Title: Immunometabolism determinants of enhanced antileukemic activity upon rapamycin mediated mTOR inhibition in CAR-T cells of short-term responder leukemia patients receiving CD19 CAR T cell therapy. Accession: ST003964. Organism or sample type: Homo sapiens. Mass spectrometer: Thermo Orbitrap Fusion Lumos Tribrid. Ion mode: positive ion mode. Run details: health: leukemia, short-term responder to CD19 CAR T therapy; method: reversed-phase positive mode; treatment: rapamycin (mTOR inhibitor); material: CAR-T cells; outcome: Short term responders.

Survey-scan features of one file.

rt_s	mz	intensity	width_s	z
982	339.2160	6.1e5	17	-
982	327.2164	6.0e5	6	-
982	343.2111	5.7e5	6	-
982	100.5100	5.1e5	4	-
983	364.1967	9.8e5	67	-
983	790.5380	7.2e5	4	-
983	467.3005	6.3e5	8	-
983	335.1467	6.1e5	9	-
983	585.2883	5.7e5	6	-
983	545.2568	5.3e5	8	-
983	123.1023	5.3e5	4	-
983	399.1629	5.2e5	7	-
983	432.2955	4.9e5	4	-
984	337.1259	6.4e5	7	-
984	504.3172	4.9e5	10	-
984	800.5803	5.2e5	4	-
985	538.5384	1.4e6	14	-
985	542.4777	8.0e5	18	-
985	311.2220	6.3e5	8	-
985	426.3941	5.8e5	4	-
985	147.1168	5.1e5	4	-
986	393.2630	6.6e5	7	-
986	465.2839	5.5e5	8	-
986	388.2546	4.4e5	5	-
986	122.1013	1.0e6	10	-
986	505.4232	8.2e5	9	-
986	321.1679	8.1e5	41	-
986	559.5167	7.3e5	4	-
986	178.2886	7.1e5	3	-
986	496.5083	6.7e5	5	-
986	526.4831	4.9e5	4	-
987	503.4074	9.5e5	19	-
987	481.4250	8.9e5	13	-
987	479.4821	1.1e6	10	-
987	778.2289	1.0e6	13	-
987	355.2106	9.1e5	38	-
987	337.2018	7.7e5	55	-
987	463.4145	7.7e5	12	-
987	537.2665	5.0e5	7	-
987	410.2239	5.0e5	8	-
